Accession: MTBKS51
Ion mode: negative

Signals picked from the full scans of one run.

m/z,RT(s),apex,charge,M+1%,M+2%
373.025,137,3.5e3,-,-,-
372.637,137,2.6e3,-,-,-
372.494,137,2.3e3,-,-,-
372.331,137,1.2e3,-,-,-
825.058,137,1.1e3,1,28,30
259.014,137,6.1e2,1,9,11
130.034,137,6.0e2,1,8,6
454.004,137,5.5e2,1,17,7
453.011,137,4.9e2,-,-,-
373.267,137,4.2e2,-,-,-
1118.161,137,3.8e2,1,38,37
374.602,137,3.6e2,-,-,-
274.993,137,3.2e2,1,14,15
241.005,137,2.6e2,-,-,-
290.990,137,2.0e2,-,-,-
905.016,137,2.0e2,1,22,-
373.614,137,1.8e2,-,-,-
209.995,137,1.2e2,-,-,-
614.064,137,1.1e2,-,-,-
877.967,137,1.1e2,-,-,-
292.088,137,9.5e1,-,-,-
194.015,137,9.2e1,-,-,-
896.995,137,9.1e1,1,52,-
1135.180,137,8.5e1,1,46,-
1200.128,137,7.5e1,-,-,-
470.020,137,6.7e1,-,-,-
1215.142,137,6.3e1,-,-,-
1251.039,137,5.9e1,1,89,72
1491.209,137,5.1e1,-,-,-
987.115,137,4.6e1,-,-,-
665.142,138,6.7e2,-,-,-
1171.072,138,6.6e2,-,-,-
1142.121,138,1.6e2,-,-,-
227.026,138,1.2e2,-,-,-
878.978,138,1.0e2,1,51,35
320.963,138,9.7e1,-,-,-
896.982,138,8.6e1,1,55,-
1177.072,138,7.7e1,1,82,-
1144.124,138,6.1e1,-,-,-
1156.115,138,8.3e1,-,-,-
798.012,139,9.9e2,-,-,-
769.065,139,3.5e2,1,30,23
767.082,139,3.0e2,1,27,-
800.014,139,2.5e2,1,45,-
784.054,139,1.3e2,-,-,-
794.028,139,4.6e1,-,-,-
909.175,139,3.7e2,1,37,-
1282.232,139,2.9e2,1,49,-
376.058,139,8.4e1,-,-,-
719.063,139,6.8e1,-,-,-
248.852,139,6.7e1,-,-,-
536.117,140,2.0e2,-,-,-
470.967,141,1.6e2,-,-,-
537.131,141,5.0e1,-,-,-
418.088,143,6.1e2,-,-,-
419.097,143,1.3e2,-,-,-
420.087,143,7.6e1,-,-,-
400.082,144,6.0e1,-,-,-
464.073,144,1.6e3,1,24,21
467.072,144,4.9e1,-,-,-
224.059,145,1.5e2,-,-,-
179.041,146,6.7e1,-,-,-
208.064,146,9.4e1,-,-,-
341.094,147,2.6e2,-,-,-
303.075,148,1.5e2,-,-,-
432.009,153,6.9e1,-,-,-
438.059,154,2.6e2,-,-,-
164.071,154,8.2e1,-,-,-
463.055,155,1.6e2,-,-,-
479.047,155,2.2e2,1,22,-
477.033,155,1.8e2,-,-,-
406.035,155,1.8e2,-,-,-
315.070,160,1.1e3,-,-,-
316.081,160,2.3e2,-,-,-
374.061,161,5.2e2,-,-,-
322.098,161,1.1e2,-,-,-
375.069,161,8.0e1,-,-,-
450.060,161,1.8e2,-,-,-
466.057,162,9.8e1,-,-,-
138.057,165,7.6e1,-,-,-
504.085,167,6.6e1,-,-,-
504.092,168,7.2e1,-,-,-
578.008,172,6.8e1,-,-,-
480.088,172,1.7e3,-,-,-
479.087,172,1.5e3,-,-,-
481.099,172,2.4e2,-,-,-
414.093,172,1.9e2,-,-,-
482.094,172,1.3e2,-,-,-
1010.105,172,9.9e1,-,-,-
353.107,173,7.6e1,-,-,-
432.104,177,2.8e2,-,-,-
447.117,177,2.1e2,-,-,-
727.201,178,2.4e2,1,33,-
484.983,178,1.7e2,1,19,-
773.139,178,5.4e1,-,-,-
456.987,178,4.6e1,-,-,-
387.062,179,1.1e3,-,-,-
388.060,179,7.8e2,1,19,-
811.088,179,5.6e1,1,35,-
408.049,185,6.4e1,-,-,-
421.055,187,2.6e2,-,-,-
422.049,188,3.5e2,-,-,-
436.046,188,4.9e2,1,17,19
421.052,188,3.3e2,-,-,-
437.049,188,7.4e1,-,-,-
508.103,189,2.9e2,1,25,-
324.138,189,1.1e2,-,-,-
372.048,189,5.7e1,-,-,-
323.138,190,5.5e2,1,23,-
494.087,192,8.6e1,-,-,-
285.065,193,2.8e2,1,16,-
161.082,193,1.4e2,-,-,-
371.103,193,6.8e1,-,-,-
285.018,196,8.2e1,-,-,-
551.182,198,1.9e2,-,-,-
591.029,202,3.0e2,-,-,-
1038.133,202,2.6e2,1,47,-
1030.280,202,5.3e1,-,-,-
642.989,202,5.0e1,-,-,-
493.092,203,4.4e3,-,-,-
494.102,203,4.0e3,-,-,-
492.777,203,1.2e3,-,-,-
985.227,203,7.6e2,1,42,38
495.099,203,4.8e2,-,-,-
492.629,203,2.6e2,-,-,-
496.116,203,2.5e2,-,-,-
428.109,203,6.4e2,1,23,-
572.070,203,5.6e2,1,19,23
860.215,203,2.9e2,-,-,-
993.085,203,2.7e2,1,44,34
290.991,203,1.2e2,-,-,-
1488.216,203,1.0e2,-,-,-
1486.196,203,9.9e1,-,-,-
964.139,203,9.5e1,1,49,-
545.030,203,5.5e1,-,-,-
447.014,204,5.0e3,-,-,-
940.174,204,1.5e3,1,40,32
1442.167,204,1.8e2,-,-,-
1444.161,204,1.3e2,1,52,-
1441.160,204,1.1e2,-,-,-
962.156,204,1.0e2,1,42,-
248.851,204,7.3e1,-,-,-
449.037,204,2.3e3,-,-,-
447.694,204,1.2e3,-,-,-
815.167,204,7.5e2,1,37,22
895.124,204,6.4e2,1,38,27
447.556,204,5.1e2,-,-,-
388.078,204,3.8e2,1,18,-
527.019,204,3.6e2,-,-,-
948.038,204,3.5e2,1,45,31
479.047,204,2.9e2,-,-,-
917.116,204,1.5e2,-,-,-
259.016,204,1.1e2,-,-,-
927.121,204,1.1e2,-,-,-
1399.119,204,8.3e1,-,-,-
918.105,204,5.9e1,-,-,-
576.114,204,5.8e1,-,-,-
463.058,205,1.6e2,-,-,-
919.094,205,1.3e2,-,-,-
445.049,205,7.7e1,-,-,-
451.055,206,2.3e2,1,27,-
223.062,207,5.2e2,1,14,-
537.206,207,8.7e1,-,-,-
530.042,207,4.8e1,-,-,-
137.013,208,5.1e1,-,-,-
267.093,210,5.4e1,-,-,-
160.043,210,4.6e1,-,-,-
388.077,211,3.5e2,1,19,-
446.121,213,1.5e2,-,-,-
137.010,213,4.9e1,-,-,-
755.214,214,3.0e2,1,33,-
521.205,221,8.9e1,-,-,-
508.103,222,2.8e2,1,30,-
247.063,222,9.4e1,-,-,-
455.115,222,6.9e1,-,-,-
771.213,224,1.2e2,1,47,-
223.065,224,1.1e2,-,-,-
739.211,225,5.8e3,1,33,9
838.146,225,2.4e2,-,-,-
839.147,225,2.1e2,1,35,-
837.186,225,1.2e2,-,-,-
742.227,225,1.1e2,1,26,-
792.129,225,1.0e2,1,70,-
1133.324,225,8.8e1,1,55,-
775.194,225,7.0e1,-,-,-
857.156,225,5.6e1,-,-,-
593.159,225,5.1e1,-,-,-
1085.312,225,1.3e2,-,-,-
802.215,225,7.9e1,-,-,-
434.060,228,2.0e3,-,-,-
450.061,228,5.7e2,1,18,18
435.072,228,3.8e2,-,-,-
436.064,228,3.8e2,-,-,-
520.978,228,1.3e2,-,-,-
583.204,228,6.4e1,-,-,-
437.076,228,5.2e1,-,-,-
423.069,229,9.2e2,-,-,-
424.063,229,6.1e2,-,-,-
426.054,229,5.1e1,-,-,-
811.314,229,6.4e1,-,-,-
